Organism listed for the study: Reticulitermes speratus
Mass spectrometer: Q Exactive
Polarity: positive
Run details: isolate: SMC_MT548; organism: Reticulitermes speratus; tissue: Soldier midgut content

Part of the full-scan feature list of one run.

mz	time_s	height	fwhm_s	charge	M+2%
614.1810	1693	2.3e4	42	-	-
565.3627	1700	2.9e4	147	-	-
794.3248	1700	2.3e4	61	-	-
398.3992	1701	1.1e5	10	1	-
381.3727	1701	7.8e4	10	-	-
673.5283	1701	4.6e4	9	-	-
304.1923	1701	2.8e4	66	-	-
375.0063	1707	2.9e4	32	-	-
547.5200	1708	3.4e4	12	-	-
348.9219	1708	2.9e4	76	-	-
249.1848	1708	2.6e4	83	-	-
254.8810	1708	2.3e4	61	-	-
828.5166	1708	2.3e4	52	-	-
421.3290	1710	2.4e4	15	-	-
702.5364	1712	2.5e4	32	-	-
840.5240	1715	3.2e4	8	-	-
282.9049	1715	2.6e4	19	-	-
229.1434	1716	2.2e4	11	-	-
311.1101	1718	2.5e4	7	-	-
274.0178	1722	2.4e4	68	-	-
364.9863	1723	3.4e4	53	-	-
281.2473	1723	2.3e4	25	-	-
670.2425	1726	3.1e4	15	-	-
761.2211	1726	2.4e4	21	-	-
422.1028	1726	2.3e4	12	-	-
429.3725	1728	3.3e4	10	-	-
321.2060	1730	2.4e4	25	-	-
615.4864	1733	3.1e4	19	-	-
323.9572	1733	2.4e4	20	-	-
297.0824	1735	2.7e4	88	-	-
401.7636	1739	2.8e4	19	-	-
304.2338	1740	5.3e4	38	-	-
377.0185	1740	3.3e4	25	-	-
251.1642	1740	2.3e4	16	-	-
458.4206	1742	7.8e4	14	-	-
444.4370	1742	4.4e4	10	-	-
270.2792	1742	3.1e4	44	-	-
241.2161	1742	2.3e4	71	-	-
653.4152	1744	3.1e4	49	-	-
240.9302	1744	2.8e4	37	-	-
245.1747	1744	2.7e4	37	-	-
388.8571	1744	2.3e4	46	-	-
335.2218	1744	2.3e4	99	-	-
315.2529	1745	7.4e4	16	-	-
357.3000	1745	5.4e4	21	-	-
513.8423	1745	3.5e4	18	-	-
269.2475	1745	2.9e4	22	-	-
828.5160	1745	2.8e4	32	-	-
345.9395	1745	2.5e4	81	-	-
239.1430	1747	2.5e4	19	-	-
349.9971	1749	3.2e4	43	-	-
476.3062	1749	3.1e4	24	-	-
650.4783	1749	2.9e4	33	-	-
266.1985	1749	2.9e4	31	-	-
386.2537	1749	2.5e4	46	-	-
307.2559	1749	2.4e4	62	-	-
310.8405	1749	2.3e4	28	-	-
348.9220	1750	2.8e4	44	-	-
315.1414	1750	2.8e4	22	-	-
381.8409	1750	2.3e4	20	-	-
332.9480	1750	2.3e4	19	-	-
429.0889	1753	1.2e5	17	1	17
401.2621	1753	6.5e4	36	-	-
360.9905	1753	6.1e4	16	-	-
489.1466	1753	5.0e4	13	-	-
533.8424	1753	4.4e4	15	-	-
228.9786	1753	3.6e4	43	-	-
609.3888	1753	3.5e4	33	-	-
319.0548	1753	2.7e4	125	-	-
255.9440	1753	2.5e4	152	-	-
267.0088	1753	2.4e4	42	-	-
447.3468	1755	1.1e5	15	1	-
438.3791	1755	4.1e4	36	-	-
784.4901	1755	3.5e4	35	-	-
328.2847	1755	2.6e4	24	-	-
319.8717	1755	2.5e4	72	-	-
331.9739	1755	2.4e4	20	-	-
485.3030	1757	4.1e4	12	-	-
241.1224	1757	2.8e4	60	-	-
469.3287	1757	2.7e4	17	-	-
383.3994	1760	4.4e4	11	-	-
309.0554	1760	2.9e4	12	-	-
289.9900	1762	2.4e4	17	-	-
262.1653	1762	2.3e4	17	-	-
900.5618	1764	9.1e4	11	1	-
416.3888	1764	3.1e4	9	-	-
361.9129	1764	2.4e4	22	-	-
509.3240	1764	2.4e4	9	-	-
905.5164	1766	5.1e4	7	-	-
678.5070	1766	4.5e4	18	-	-
286.9268	1767	2.3e4	11	-	-
492.4414	1769	5.9e4	18	1	-
452.3219	1771	2.6e4	41	-	-
850.2523	1772	1.1e5	11	-	-
851.2528	1772	1.0e5	11	1	42
881.5157	1772	6.2e4	11	-	-
425.3627	1772	4.1e4	47	-	-
238.0637	1772	4.0e4	16	-	-
832.5128	1772	3.5e4	36	-	-
318.2276	1772	2.8e4	116	-	-
333.9743	1772	2.7e4	91	-	-
345.1308	1772	2.4e4	18	-	-
806.5550	1774	5.4e4	52	1	-
512.3313	1774	3.4e4	27	-	-
392.9939	1774	3.2e4	48	-	-
898.4917	1774	2.8e4	7	-	-
828.5164	1774	2.6e4	35	-	-
304.3038	1774	2.6e4	54	-	-
276.1209	1774	2.4e4	52	-	-
335.9717	1774	2.4e4	45	-	-
251.1641	1774	2.3e4	42	-	-
1226.8106	1776	5.5e4	10	1	-
953.3285	1776	5.4e4	8	-	-
636.4599	1776	4.1e4	11	-	-
624.2366	1776	3.3e4	35	-	-
712.4702	1776	3.1e4	10	-	-
251.0468	1776	2.7e4	18	-	-
302.2329	1776	2.7e4	23	-	-
335.2216	1776	2.5e4	14	-	-
300.0242	1776	2.3e4	60	-	-
794.3249	1778	2.6e4	46	-	-
513.8427	1778	2.5e4	20	-	-
226.0120	1778	2.3e4	31	-	-
330.9768	1778	2.3e4	142	-	-
626.2156	1780	7.6e4	11	1	39
614.1802	1780	2.3e4	20	-	-
660.2741	1780	2.3e4	23	-	-
236.9084	1782	4.9e4	268	-	-
262.1652	1782	2.5e4	58	-	-
754.5386	1784	3.1e4	26	-	-
614.4837	1784	2.7e4	49	-	-
342.9626	1784	2.6e4	48	-	-
336.8433	1784	2.3e4	64	-	-
833.2418	1784	2.3e4	35	-	-
800.5292	1785	8.3e4	14	1	-
304.2991	1787	2.3e4	13	-	-
241.2160	1787	2.3e4	23	-	-
704.5231	1793	1.0e5	26	-	-
416.3886	1793	7.5e4	12	1	-
639.4837	1795	3.8e4	14	-	-
513.8427	1795	3.4e4	44	-	-
928.5760	1795	2.5e4	7	-	-
574.9030	1795	2.4e4	8	-	-
1227.8122	1795	2.3e4	7	-	-
614.1811	1795	2.3e4	10	-	-
335.0327	1797	3.2e4	157	-	-
617.5019	1798	1.2e5	15	1	-
350.9822	1798	3.3e4	47	-	-
555.3538	1798	3.1e4	21	-	-
705.5261	1800	3.6e4	26	-	-
759.2228	1802	6.1e4	363	-	-
379.0977	1802	3.5e4	43	-	-
746.5626	1802	2.6e4	42	-	-
355.2843	1802	2.3e4	69	-	-
394.3527	1804	2.8e4	99	-	-
345.9395	1804	2.3e4	33	-	-
790.5237	1805	9.6e4	19	-	-
476.3067	1805	2.5e4	63	-	-
812.5055	1805	2.4e4	11	-	-
291.9905	1805	2.3e4	13	-	-
366.8660	1807	2.6e4	85	-	-
780.5539	1811	8.3e4	15	1	-
550.2177	1811	2.9e4	37	-	-
373.9629	1811	2.8e4	20	-	-
717.5547	1813	5.4e4	15	-	-
681.2534	1813	3.5e4	57	-	-
574.9033	1813	2.4e4	10	-	-
395.2767	1815	2.7e4	165	-	-
834.5768	1815	2.5e4	31	-	-
565.3629	1815	2.4e4	88	-	-
537.3559	1817	2.6e4	11	-	-
516.4265	1819	9.3e4	13	-	-
692.5227	1819	4.0e4	16	1	-
653.4154	1819	2.9e4	69	-	-
761.2205	1819	2.6e4	14	-	-
677.5588	1821	3.8e4	17	-	-
782.5555	1822	8.0e4	12	1	-
304.2299	1822	6.3e4	56	-	-
689.5592	1822	4.6e4	13	-	-
304.1936	1822	2.7e4	60	-	-
733.4416	1824	3.4e4	8	-	-
403.0015	1824	2.8e4	81	-	-
531.4079	1826	7.2e4	12	1	-
717.4683	1826	6.1e4	12	1	-
523.4722	1826	4.5e4	10	-	-
650.4757	1827	4.0e4	12	-	-
697.2270	1827	2.7e4	32	-	-
543.4028	1827	2.5e4	8	-	-
1154.7498	1829	5.3e4	6	-	-
542.3968	1829	3.2e4	10	-	-
754.5381	1831	4.8e4	23	1	-
335.2219	1831	2.4e4	15	-	-
684.4569	1832	3.4e4	15	-	-
349.9973	1832	3.0e4	110	-	-
383.3311	1832	2.8e4	12	-	-
425.9142	1832	2.3e4	12	-	-
746.5629	1834	2.4e4	30	-	-
304.2628	1836	4.3e4	12	-	-
752.5197	1838	3.6e4	22	-	-
564.2511	1838	3.0e4	15	-	-
432.2804	1838	2.4e4	64	-	-
537.3921	1839	2.9e4	9	-	-
447.3469	1839	2.3e4	34	-	-
790.5236	1841	1.0e5	19	1	-
532.4365	1841	6.4e4	11	-	-
514.4022	1841	4.9e4	6	-	-
553.3658	1841	4.3e4	11	1	-
515.4084	1841	3.7e4	9	-	-
812.5055	1842	2.6e4	17	-	-
385.3465	1845	7.6e4	11	1	-
659.5127	1845	7.4e4	17	1	-
784.4904	1845	2.6e4	24	-	-
422.2901	1845	2.5e4	50	-	-
692.5232	1845	2.4e4	21	-	-
832.2402	1845	2.3e4	17	-	-
280.9345	1845	2.3e4	109	-	-
876.5599	1847	8.0e4	10	1	-
840.5606	1847	4.9e4	11	-	-
304.1945	1847	2.6e4	19	-	-
833.2431	1847	2.3e4	12	-	-
509.3242	1849	2.4e4	35	-	-
650.4757	1851	3.8e4	19	-	-
239.1277	1851	3.1e4	143	-	-
411.3621	1851	3.0e4	14	-	-
794.3249	1851	2.3e4	30	-	-
640.5879	1853	7.7e4	12	1	-
873.4886	1853	4.4e4	20	1	-
689.5598	1853	3.9e4	20	-	-
835.5331	1853	3.4e4	11	-	-
631.5180	1853	3.1e4	12	-	-
281.2474	1853	3.0e4	45	-	-
761.2209	1853	2.5e4	35	-	-
857.5159	1855	6.7e4	12	1	-
619.5174	1856	2.7e4	10	-	-
782.5695	1861	5.9e4	15	1	-
293.8840	1861	3.0e4	134	-	-
814.5445	1862	3.5e4	8	-	-
263.2368	1862	2.3e4	13	-	-
780.5545	1866	1.0e5	25	1	-
945.4885	1866	6.3e4	13	-	-
929.5149	1866	5.9e4	10	1	-
658.5267	1866	3.8e4	9	-	-
273.1849	1866	3.2e4	33	-	-
256.9042	1866	2.3e4	31	-	-
522.1501	1868	9.8e4	10	1	47
625.5201	1868	5.9e4	10	-	-
477.2238	1868	4.2e4	12	-	-
345.9394	1868	2.8e4	24	-	-
310.8406	1868	2.7e4	37	-	-
718.5392	1870	7.0e4	15	1	-
499.2053	1870	4.7e4	54	-	-
710.4740	1872	2.9e4	13	-	-
333.9743	1872	2.7e4	26	-	-
371.1674	1872	2.6e4	25	-	-
719.5709	1874	4.8e4	21	-	-
662.5322	1874	4.1e4	12	-	-
441.8884	1874	2.9e4	27	-	-
465.1442	1874	2.8e4	13	-	-
323.9316	1874	2.7e4	47	-	-
332.9595	1874	2.5e4	71	-	-
601.5194	1876	1.0e5	12	1	-
921.4882	1876	9.6e4	12	1	-
905.5144	1876	8.9e4	11	1	-
723.5419	1876	7.3e4	15	1	-
304.2299	1876	6.6e4	23	-	-
512.3307	1876	3.8e4	21	-	-
482.4053	1876	3.7e4	123	-	-
251.1852	1876	2.9e4	37	-	-
744.2611	1876	2.5e4	15	-	-
304.1900	1876	2.4e4	41	-	-
262.1652	1876	2.4e4	55	-	-
856.5685	1878	3.8e4	17	1	-
696.5418	1878	3.4e4	7	-	-
778.5350	1878	2.5e4	19	-	-
828.5173	1878	2.5e4	92	-	-
766.5235	1881	1.1e5	13	1	-
631.5179	1881	4.1e4	22	-	-
251.0467	1881	2.4e4	17	-	-
676.4920	1883	7.2e4	14	1	-
345.9395	1883	3.1e4	12	-	-
303.2169	1883	2.2e4	35	-	-
348.9219	1885	2.3e4	31	-	-
677.5237	1886	4.1e4	7	-	-
739.5147	1886	2.6e4	26	-	-
395.0716	1886	2.4e4	55	-	-
320.8695	1889	7.4e4	432	3	-
508.4366	1889	6.3e4	16	-	-
409.3828	1889	5.6e4	12	-	-
746.5625	1889	5.2e4	54	-	-
676.2983	1889	2.8e4	154	-	-
764.5444	1890	7.6e4	11	1	-
373.9630	1890	3.0e4	51	-	-
740.5213	1890	2.9e4	16	-	-
810.5292	1892	8.7e4	29	-	-
426.4307	1892	4.3e4	10	-	-
378.9779	1892	3.7e4	37	-	-
490.8181	1892	3.4e4	7	-	-
761.2213	1892	3.1e4	9	-	-
350.9825	1892	2.3e4	35	-	-
924.2713	1894	9.6e4	9	-	-
925.2726	1894	9.1e4	10	1	51
409.4042	1894	3.5e4	9	-	-
377.0185	1894	3.0e4	69	-	-
249.1546	1894	2.9e4	18	-	-
688.4917	1896	6.9e4	14	1	-
731.4853	1896	4.4e4	10	-	-
515.1793	1896	3.0e4	233	-	-
550.2178	1896	2.9e4	57	-	-
726.5289	1897	8.8e4	10	1	-
683.5105	1897	4.3e4	24	-	-
659.5130	1897	3.0e4	21	-	-
828.5532	1897	2.8e4	27	-	-
433.2144	1897	2.3e4	29	-	-
811.5321	1899	5.3e4	27	-	-
832.2411	1899	3.4e4	22	-	-
832.5089	1899	3.4e4	25	-	-
386.2536	1899	2.9e4	11	-	-
866.5765	1901	4.9e4	16	1	-
707.5419	1901	3.8e4	12	-	-
328.0113	1901	2.5e4	123	-	-
658.5102	1902	3.0e4	54	-	-
512.3308	1902	3.0e4	18	-	-
768.5543	1902	2.9e4	21	-	-
446.1203	1902	2.5e4	12	-	-
786.5292	1904	8.2e4	30	-	-
676.4917	1904	6.1e4	15	-	-
681.2536	1904	2.8e4	37	-	-
822.5866	1904	2.4e4	23	-	-
820.5267	1906	6.4e4	17	1	-
794.5449	1906	6.2e4	17	-	-
399.3620	1906	5.3e4	13	-	-
401.7639	1906	2.7e4	27	-	-
246.1700	1906	2.4e4	49	-	-
804.5527	1908	1.1e5	13	1	-
665.4989	1908	8.6e4	20	1	-
681.4735	1908	4.0e4	17	-	-
304.1931	1908	2.9e4	24	-	-
272.0107	1910	2.5e4	7	-	-
814.5213	1912	1.1e5	19	1	-
513.8426	1912	7.8e4	13	-	-
830.4946	1912	6.1e4	19	1	-
472.4363	1912	5.7e4	17	1	-
455.4097	1912	4.4e4	13	-	-
339.3450	1912	2.4e4	11	-	-
836.5930	1914	1.2e5	24	1	-
1231.7456	1914	7.7e4	10	-	-
714.5077	1914	6.4e4	26	1	-
856.5677	1914	4.6e4	21	-	-
664.4911	1914	4.4e4	25	-	-
277.9099	1914	2.8e4	54	-	-
559.4352	1915	9.9e4	11	1	-
597.3920	1915	9.7e4	7	-	-
872.5421	1915	6.8e4	37	-	-
581.4175	1915	6.7e4	10	-	-
558.4280	1915	4.9e4	12	-	-
745.5578	1917	8.3e4	20	-	-
890.5767	1917	6.4e4	10	-	-
339.1313	1917	4.7e4	14	-	-
335.2220	1917	2.8e4	14	-	-
273.0621	1917	2.3e4	22	-	-
316.9857	1919	2.5e4	29	-	-
240.9304	1919	2.4e4	12	-	-
251.0007	1919	2.3e4	71	-	-
340.0628	1919	2.3e4	16	-	-
289.2367	1919	2.2e4	19	-	-
715.5752	1923	4.9e4	10	-	-
866.5759	1925	1.2e5	12	1	-
468.3046	1925	7.9e4	21	-	-
237.1638	1925	3.8e4	18	-	-
260.1536	1925	3.4e4	39	-	-
304.8957	1928	1.2e5	511	-	-
533.3413	1928	8.6e4	28	-	-
241.2036	1928	7.2e4	16	-	-
854.5779	1928	6.9e4	10	-	-
700.2356	1928	6.0e4	11	-	-
297.0826	1928	4.7e4	24	-	-
235.1904	1928	4.6e4	18	-	-
285.2425	1928	3.9e4	16	-	-
226.1591	1928	3.4e4	30	-	-
239.1430	1928	2.8e4	53	-	-
360.9907	1930	9.1e4	24	-	-
423.7768	1930	8.5e4	12	-	-
401.2619	1930	7.5e4	26	2	-
740.4649	1930	6.9e4	21	-	-
526.4323	1930	6.2e4	37	-	-
364.9864	1930	5.5e4	28	-	-
225.1022	1930	5.2e4	20	-	-
302.9336	1930	5.1e4	27	-	-
343.2843	1930	4.6e4	30	-	-
609.3886	1930	4.2e4	22	-	-
234.9565	1930	3.9e4	30	-	-
221.0818	1930	3.9e4	10	-	-
281.0998	1930	3.6e4	53	-	-
285.9691	1930	3.3e4	44	-	-
652.4114	1932	8.8e4	36	-	-
520.3334	1932	6.1e4	24	-	-
445.1203	1932	6.1e4	14	-	-
536.0369	1932	6.0e4	10	-	-
274.9387	1932	5.4e4	16	-	-
436.3429	1932	4.6e4	16	-	-
